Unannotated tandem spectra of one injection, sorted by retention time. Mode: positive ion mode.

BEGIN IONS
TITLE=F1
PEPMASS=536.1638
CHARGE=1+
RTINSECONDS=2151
149.045 44
167.055 20
221.084 10
223.063 10
225.042 3
239.094 6
281.050 54
299.061 100
341.017 7
344.976 21
359.027 15
415.035 41
417.856 4
476.868 5
END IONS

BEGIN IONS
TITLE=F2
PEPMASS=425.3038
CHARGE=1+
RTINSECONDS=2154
219.253 3
233.181 4
267.228 3
313.251 10
323.292 3
341.242 18
365.271 6
369.235 100
370.171 4
406.694 8
407.361 24
408.393 6
END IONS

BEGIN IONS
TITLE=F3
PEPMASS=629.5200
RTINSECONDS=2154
431.336 8
475.398 2
487.396 1
500.406 2
517.396 21
543.461 22
556.469 1
599.524 1
611.512 2
629.519 100
END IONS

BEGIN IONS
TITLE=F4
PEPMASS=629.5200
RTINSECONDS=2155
364.404 4
431.470 22
461.405 7
475.477 10
476.564 8
487.471 10
517.463 100
518.452 15
528.591 4
543.534 54
599.661 14
611.578 14
612.485 6
629.525 12
END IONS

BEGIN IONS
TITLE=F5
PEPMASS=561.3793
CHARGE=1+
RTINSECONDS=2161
268.269 5
271.303 6
293.189 7
328.350 6
335.175 7
337.367 6
357.377 8
373.306 6
375.175 8
389.377 9
390.704 7
393.016 6
415.418 6
430.508 6
441.259 7
445.421 11
451.377 6
465.727 6
470.526 7
471.735 6
476.062 11
479.483 10
487.526 8
499.304 12
501.293 46
502.435 15
503.407 17
517.286 9
518.340 6
525.627 30
526.410 7
537.884 11
542.430 13
543.551 100
544.501 30
551.549 8
END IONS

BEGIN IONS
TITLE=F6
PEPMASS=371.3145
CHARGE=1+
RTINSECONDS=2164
111.027 5
129.062 29
147.012 27
241.123 31
259.194 100
329.161 11
335.275 3
353.364 15
END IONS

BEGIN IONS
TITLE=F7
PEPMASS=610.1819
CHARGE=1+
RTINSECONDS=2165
149.045 13
167.055 7
221.084 24
239.095 16
281.051 11
285.009 29
299.061 20
344.976 5
355.069 100
400.983 9
415.035 9
418.995 8
END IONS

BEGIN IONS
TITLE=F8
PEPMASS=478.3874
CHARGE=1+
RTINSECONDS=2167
165.171 5
177.176 4
218.053 5
235.286 6
289.295 5
295.290 6
340.369 6
358.419 6
360.312 5
363.182 7
365.317 5
379.147 10
391.483 11
393.062 17
394.116 7
396.283 5
397.071 5
399.384 7
400.394 5
401.320 4
404.396 5
418.132 12
419.286 16
420.393 10
421.399 6
422.304 5
433.767 8
434.428 10
442.282 18
443.394 11
446.514 5
448.507 5
459.480 15
460.407 74
461.427 100
469.866 11
END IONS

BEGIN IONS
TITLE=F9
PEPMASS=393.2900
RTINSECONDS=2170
113.103 30
149.016 37
149.973 37
151.081 47
154.973 12
167.090 4
168.059 8
169.125 7
207.233 5
235.256 4
253.137 5
261.992 10
263.129 7
271.155 3
279.225 11
280.213 54
281.191 77
295.161 3
309.342 5
331.200 4
333.163 7
334.135 8
335.349 35
337.400 17
347.424 9
349.282 4
351.374 6
357.317 12
365.173 4
366.332 4
375.412 100
376.436 17
END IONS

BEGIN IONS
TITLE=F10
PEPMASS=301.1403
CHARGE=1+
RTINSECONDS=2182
135.131 24
137.078 4
147.110 6
155.156 5
162.079 5
169.099 8
184.185 11
189.134 15
198.240 11
202.166 5
205.047 17
225.172 6
227.278 6
231.228 14
240.285 7
241.156 19
243.020 27
244.134 13
245.280 7
255.236 11
265.263 14
283.076 100
284.239 27
292.270 5
END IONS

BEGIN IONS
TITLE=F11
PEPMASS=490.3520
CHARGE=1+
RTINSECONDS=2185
151.101 7
329.113 16
391.267 4
405.092 4
430.462 3
431.293 3
432.417 6
454.767 5
455.376 16
471.704 8
473.368 100
END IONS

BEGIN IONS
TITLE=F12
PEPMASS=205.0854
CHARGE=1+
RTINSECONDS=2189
125.951 4
135.176 13
143.182 12
147.067 21
148.161 11
149.062 86
163.163 46
164.057 38
177.147 15
187.190 100
188.238 50
188.971 11
END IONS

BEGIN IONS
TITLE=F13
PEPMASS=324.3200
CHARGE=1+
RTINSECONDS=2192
123.078 3
135.111 3
198.173 7
212.269 8
254.283 7
264.112 7
268.305 5
282.343 17
289.260 52
306.229 16
307.321 100
END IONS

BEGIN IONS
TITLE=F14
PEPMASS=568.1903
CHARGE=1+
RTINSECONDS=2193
163.089 6
269.299 8
296.934 6
324.376 7
345.256 6
357.255 7
371.187 50
425.003 11
451.331 6
465.066 8
477.451 7
483.289 31
488.031 6
493.655 9
503.553 6
507.733 32
508.658 18
509.526 10
510.441 36
511.382 12
512.437 11
519.178 100
522.465 6
523.777 7
524.432 12
525.083 8
530.578 6
532.561 15
533.432 22
536.655 8
539.654 6
549.473 45
550.559 99
551.455 61
552.055 8
559.563 12
END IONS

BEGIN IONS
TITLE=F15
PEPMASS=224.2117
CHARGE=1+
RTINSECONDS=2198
110.018 49
112.108 6
113.095 10
124.044 100
125.118 11
138.112 59
139.038 4
141.106 5
152.092 91
153.119 6
164.147 14
166.138 4
167.145 25
181.199 4
182.162 12
206.206 12
207.162 11
END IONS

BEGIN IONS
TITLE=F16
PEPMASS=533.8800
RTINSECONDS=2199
125.077 6
164.214 5
193.137 5
255.189 8
313.271 6
329.184 16
367.301 8
403.416 7
415.994 14
417.383 5
420.345 6
422.377 8
432.438 6
433.434 9
448.130 10
449.179 15
457.357 5
459.295 12
462.380 7
471.127 7
473.297 42
474.249 25
475.353 47
476.377 21
477.364 18
478.363 8
489.536 7
490.889 11
491.697 7
497.339 5
498.414 9
500.354 5
515.549 100
516.518 78
517.402 27
524.959 33
END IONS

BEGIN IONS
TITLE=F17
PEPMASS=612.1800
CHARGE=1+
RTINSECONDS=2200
149.044 22
167.055 11
221.084 29
222.084 9
223.080 10
225.044 3
239.094 23
240.097 5
241.092 8
281.050 12
282.051 4
283.048 7
285.009 32
286.010 9
287.006 24
299.061 19
300.061 8
301.058 19
346.972 4
355.069 56
356.070 37
357.066 100
402.980 13
415.030 4
416.037 4
417.035 9
420.991 10
491.052 3
END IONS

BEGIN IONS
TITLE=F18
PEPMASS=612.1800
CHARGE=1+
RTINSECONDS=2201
221.158 4
223.128 5
281.230 3
283.025 3
355.095 58
356.106 46
357.095 100
357.795 5
371.327 4
373.072 6
492.530 3
579.340 10
594.727 20
595.555 10
END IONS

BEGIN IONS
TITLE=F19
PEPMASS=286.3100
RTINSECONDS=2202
156.009 3
177.159 9
184.124 4
198.139 4
198.988 3
203.223 7
208.266 9
209.061 10
223.090 8
225.141 5
226.235 32
227.192 5
228.230 4
233.265 5
243.271 10
244.280 31
245.235 8
251.204 8
254.270 4
259.082 4
269.226 100
269.912 4
END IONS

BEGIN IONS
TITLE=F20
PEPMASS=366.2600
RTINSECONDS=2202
109.102 80
131.850 66
177.190 78
206.860 90
223.217 81
229.973 71
286.275 96
324.075 87
329.350 72
348.217 100
348.308 76
END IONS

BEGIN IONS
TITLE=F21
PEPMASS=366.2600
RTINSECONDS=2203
157.095 3
164.093 6
175.139 4
176.220 6
179.127 4
180.102 3
184.234 11
198.193 6
215.209 3
224.074 5
226.280 7
227.084 3
237.187 3
243.223 3
267.031 4
278.981 5
280.920 8
293.166 3
296.202 12
299.347 4
306.311 14
308.182 18
309.311 4
310.231 10
320.342 8
321.350 8
323.282 5
324.264 14
330.355 10
336.224 4
338.373 20
348.255 100
349.307 39
END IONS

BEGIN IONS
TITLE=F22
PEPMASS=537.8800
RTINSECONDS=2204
149.044 11
167.055 5
281.050 9
282.050 7
283.048 7
299.061 19
300.062 14
301.058 12
304.904 10
322.914 24
360.838 8
415.036 3
416.037 10
417.034 11
419.852 41
435.846 7
436.854 8
453.857 13
478.865 100
505.105 4
END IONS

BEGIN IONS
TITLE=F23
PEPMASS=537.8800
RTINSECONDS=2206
281.011 16
282.007 9
283.028 15
477.709 5
478.546 3
504.152 23
505.140 39
520.061 92
521.185 100
522.100 3
END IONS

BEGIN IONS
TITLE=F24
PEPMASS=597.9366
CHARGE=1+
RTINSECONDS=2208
181.138 11
184.023 8
253.210 8
349.431 7
353.382 10
357.246 7
366.391 6
438.307 7
441.365 11
442.544 12
449.335 10
462.431 9
467.527 8
469.460 7
477.472 9
481.306 12
491.374 7
508.449 8
513.275 14
525.516 13
526.335 10
537.464 30
538.384 20
539.592 8
541.421 13
542.631 8
549.811 7
552.458 8
555.619 15
562.136 31
571.230 12
579.550 50
580.619 100
581.561 83
587.111 23
589.915 7
END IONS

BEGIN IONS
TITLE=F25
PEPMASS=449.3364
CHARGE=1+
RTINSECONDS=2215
109.051 4
123.110 7
165.095 6
245.100 4
349.327 5
351.170 3
365.037 5
375.318 4
386.733 5
389.355 34
390.136 3
390.737 4
391.422 11
393.401 5
400.293 3
403.484 7
405.355 6
407.654 3
413.421 7
431.336 100
432.335 13
433.249 8
END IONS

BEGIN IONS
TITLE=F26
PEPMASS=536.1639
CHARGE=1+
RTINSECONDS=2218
149.045 58
167.055 26
221.084 11
223.063 7
225.043 7
239.094 6
281.050 53
299.061 100
341.017 6
344.976 33
359.028 14
415.036 17
417.857 5
END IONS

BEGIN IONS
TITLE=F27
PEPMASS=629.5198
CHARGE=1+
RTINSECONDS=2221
431.423 19
461.436 4
475.570 4
487.521 7
517.496 100
543.572 16
612.538 4
END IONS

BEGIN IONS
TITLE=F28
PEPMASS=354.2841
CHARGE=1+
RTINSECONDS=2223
103.051 100
175.117 65
267.017 5
309.365 3
318.301 4
336.360 18
337.309 36
END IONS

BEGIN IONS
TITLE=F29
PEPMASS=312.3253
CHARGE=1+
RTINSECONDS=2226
74.088 10
96.915 3
126.129 7
136.153 6
138.083 7
142.164 4
150.054 7
155.122 6
159.117 7
167.102 7
169.203 3
174.116 12
174.997 5
181.041 5
197.159 7
198.048 4
214.201 10
215.145 9
226.227 8
227.080 13
228.001 8
234.107 4
241.131 5
244.089 6
252.160 8
253.125 20
254.245 13
255.158 25
266.303 6
268.184 14
270.033 19
277.237 17
280.244 11
294.268 100
295.215 35
297.253 7
END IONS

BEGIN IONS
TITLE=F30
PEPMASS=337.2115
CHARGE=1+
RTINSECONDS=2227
109.057 9
111.117 6
125.160 5
135.087 5
137.121 4
163.095 4
165.176 6
168.982 3
179.196 4
203.222 3
222.029 5
251.946 3
253.274 4
263.309 4
275.233 3
277.275 29
281.324 8
291.269 11
293.242 7
295.191 9
301.333 20
302.373 3
309.212 4
319.320 100
320.302 16
END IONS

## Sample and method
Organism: Homo sapiens
Instrument: LTQ Orbitrap Velos
Time: 0 h
Treatment: icMERS-CoV infection
Extract: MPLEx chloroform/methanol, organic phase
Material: primary human airway epithelial cells
Method: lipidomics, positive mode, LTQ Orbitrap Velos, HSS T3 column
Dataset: Primary human airway epithelial cells lipidome response to an icMERS coronavirus
